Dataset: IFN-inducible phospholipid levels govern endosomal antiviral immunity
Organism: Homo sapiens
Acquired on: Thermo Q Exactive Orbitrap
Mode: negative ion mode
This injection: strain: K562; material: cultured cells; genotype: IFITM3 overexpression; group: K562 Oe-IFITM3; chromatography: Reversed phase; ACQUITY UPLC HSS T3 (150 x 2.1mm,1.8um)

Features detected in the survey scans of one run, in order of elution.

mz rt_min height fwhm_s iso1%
287.046 13.06 2.8e4 315 -
240.926 13.06 1.4e4 236 -
426.138 13.06 1.3e4 256 -
561.225 13.06 1.2e4 138 -
819.553 13.06 1.0e4 21 -
173.082 13.06 8.8e3 88 -
249.154 13.06 8.7e3 30 -
763.480 13.06 7.6e3 11 -
740.527 13.08 3.0e4 23 57
816.581 13.08 2.3e4 34 -
359.086 13.08 2.2e4 265 -
1205.965 13.08 1.2e4 26 -
680.408 13.08 9.8e3 63 -
475.324 13.08 8.6e3 20 -
425.366 13.08 8.4e3 18 -
713.419 13.08 8.0e3 15 -
239.166 13.08 7.8e3 11 -
220.859 13.08 6.9e3 14 -
781.573 13.10 2.7e4 232 -
193.840 13.10 1.4e4 140 -
151.040 13.10 9.1e3 18 -
759.620 13.13 2.5e4 227 -
829.580 13.13 1.9e4 41 -
448.140 13.13 9.3e3 57 -
208.950 13.13 9.0e3 81 -
420.325 13.13 8.9e3 8 -
817.583 13.15 1.2e4 51 -
439.127 13.15 8.4e3 11 -
185.082 13.15 7.6e3 25 -
805.584 13.15 7.3e3 13 -
524.335 13.15 6.9e3 8 -
842.595 13.17 1.5e4 38 -
828.652 13.17 1.3e4 65 -
197.155 13.17 9.2e3 96 -
422.081 13.17 7.8e3 22 -
197.021 13.17 6.1e3 12 -
828.580 13.20 2.9e4 33 -
874.710 13.20 9.8e3 22 -
203.024 13.20 8.2e3 56 -
353.202 13.20 7.8e3 11 -
683.597 13.22 1.9e4 10 -
790.540 13.22 1.3e4 11 -
666.607 13.22 1.1e4 11 -
761.385 13.22 1.0e4 44 -
584.357 13.22 7.8e3 15 -
843.598 13.24 9.4e3 8 -
467.412 13.27 2.9e4 7 -
191.843 13.27 1.1e4 150 -
291.009 13.27 8.3e3 13 -
213.866 13.27 6.8e3 10 -
955.627 13.29 7.8e3 11 -
882.584 13.31 2.1e4 232 -
774.546 13.31 1.3e4 23 58
979.680 13.31 9.2e3 8 -
171.834 13.31 9.0e3 82 -
183.139 13.31 8.5e3 38 -
536.168 13.31 8.3e3 56 -
385.142 13.31 7.7e3 23 -
703.417 13.31 7.4e3 12 -
197.963 13.31 6.2e3 9 -
174.829 13.33 3.0e4 197 -
299.160 13.33 8.9e3 120 -
179.071 13.33 8.9e3 50 -
615.541 13.33 8.7e3 18 -
183.005 13.33 8.5e3 16 -
756.468 13.33 8.4e3 29 -
307.079 13.33 7.7e3 15 -
559.310 13.33 7.5e3 9 -
537.324 13.33 7.1e3 20 -
241.923 13.33 7.0e3 12 -
269.177 13.33 6.8e3 16 -
162.934 13.35 2.2e4 269 -
1014.681 13.35 9.7e3 7 -
749.581 13.35 7.9e3 19 -
250.146 13.35 7.1e3 27 -
324.156 13.38 1.0e4 149 -
211.920 13.38 7.6e3 13 -
234.873 13.38 7.2e3 19 -
235.932 13.38 7.0e3 20 -
1450.989 13.40 1.1e4 19 -
651.343 13.40 7.8e3 22 -
157.011 13.42 7.9e3 18 -
196.994 13.44 7.8e3 30 -
938.635 13.44 7.6e3 39 -
755.466 13.47 1.4e4 231 -
190.099 13.47 1.1e4 37 -
151.051 13.47 9.7e3 6 -
173.831 13.47 9.3e3 77 -
420.325 13.47 8.2e3 14 -
840.536 13.47 6.7e3 8 -
435.347 13.49 1.6e4 6 -
235.980 13.49 9.0e3 48 -
474.340 13.49 7.4e3 30 -
852.611 13.49 7.1e3 22 -
811.530 13.49 6.7e3 13 -
607.367 13.49 6.4e3 11 -
176.083 13.51 1.1e4 10 -
718.337 13.51 8.1e3 15 -
584.357 13.51 7.4e3 18 -
193.927 13.54 1.1e4 132 -
151.087 13.54 8.5e3 13 -
404.106 13.54 7.5e3 13 -
717.574 13.54 7.1e3 11 -
772.457 13.54 7.0e3 24 -
158.886 13.54 6.5e3 8 -
1449.985 13.56 1.0e4 26 -
178.966 13.56 9.8e3 61 -
790.565 13.58 1.2e4 42 -
596.376 13.58 8.8e3 10 -
238.969 13.58 8.5e3 14 -
1165.991 13.58 7.7e3 22 -
418.216 13.61 8.7e3 11 -
170.945 13.61 7.9e3 24 -
709.565 13.63 9.4e3 6 -
332.272 13.63 8.7e3 34 -
884.582 13.63 8.0e3 11 -
469.268 13.65 9.0e3 34 -
744.395 13.65 8.9e3 34 -
855.563 13.65 7.7e3 10 -
492.167 13.65 7.7e3 11 -
736.532 13.65 7.0e3 14 -
698.516 13.68 1.2e4 19 -
473.308 13.68 8.2e3 7 -
291.009 13.68 7.1e3 8 -
666.361 13.68 7.0e3 17 -
355.113 13.70 1.2e4 113 -
1305.959 13.70 7.4e3 13 -
385.141 13.70 7.3e3 10 -
255.248 13.70 6.0e3 15 -
281.108 13.72 2.4e4 247 -
224.872 13.72 8.8e3 13 -
248.081 13.74 7.8e3 19 -
186.960 13.74 7.6e3 12 -
213.906 13.77 8.7e3 23 -
455.252 13.77 8.3e3 67 -
180.943 13.77 8.0e3 27 -
855.600 13.77 7.9e3 16 -
244.966 13.77 7.7e3 9 -
499.166 13.77 6.9e3 5 -
405.225 13.77 6.9e3 27 -
185.082 13.77 6.8e3 9 -
880.612 13.79 2.2e4 85 -
874.710 13.79 8.7e3 19 -
353.202 13.79 8.2e3 35 -
487.133 13.79 7.7e3 17 -
751.507 13.79 6.1e3 6 -
1205.964 13.80 1.4e4 20 -
249.154 13.80 1.1e4 13 -
279.165 13.80 1.0e4 121 -
615.542 13.80 8.7e3 20 -
437.110 13.80 8.0e3 6 -
709.565 13.83 1.4e4 12 -
774.547 13.83 1.4e4 16 41
417.183 13.83 9.2e3 85 -
420.325 13.83 7.5e3 17 -
858.681 13.83 6.6e3 13 -
854.596 13.85 1.8e4 21 -
724.532 13.85 1.2e4 33 -
203.930 13.85 6.6e3 14 -
511.185 13.87 6.8e3 10 -
482.335 13.87 6.4e3 9 -
881.613 13.89 1.1e4 133 -
537.325 13.89 8.5e3 23 -
980.683 13.89 8.1e3 11 -
515.392 13.89 7.4e3 17 -
855.564 13.89 6.7e3 6 -
379.270 13.92 2.3e4 279 -
223.935 13.92 1.7e4 250 -
402.133 13.92 1.1e4 181 -
350.196 13.92 6.2e3 10 -
584.529 13.94 2.6e4 7 -
765.582 13.94 9.2e3 27 -
469.268 13.94 8.3e3 13 -
448.139 13.94 8.3e3 40 -
264.937 13.94 8.1e3 11 -
425.111 13.96 1.3e4 22 -
556.226 13.96 8.4e3 45 -
180.943 13.96 6.4e3 17 -
213.906 13.99 8.6e3 31 -
394.177 14.01 2.5e4 263 -
824.548 14.01 8.6e3 19 -
867.596 14.01 7.5e3 7 -
385.142 14.01 7.5e3 17 -
772.456 14.03 8.2e3 21 -
451.312 14.03 7.6e3 35 -
811.533 14.03 7.1e3 10 -
380.161 14.06 2.1e4 257 -
669.571 14.06 1.2e4 8 -
709.533 14.06 9.4e3 21 -
287.996 14.06 6.3e3 7 -
820.598 14.08 1.5e4 45 -
420.325 14.08 8.8e3 37 -
761.386 14.08 8.8e3 22 -
451.454 14.10 1.3e4 14 -
810.531 14.10 9.1e3 28 -
996.672 14.10 7.5e3 37 -
543.362 14.10 7.0e3 10 -
954.624 14.13 8.5e3 31 -
900.596 14.13 8.5e3 52 -
955.629 14.13 8.4e3 13 -
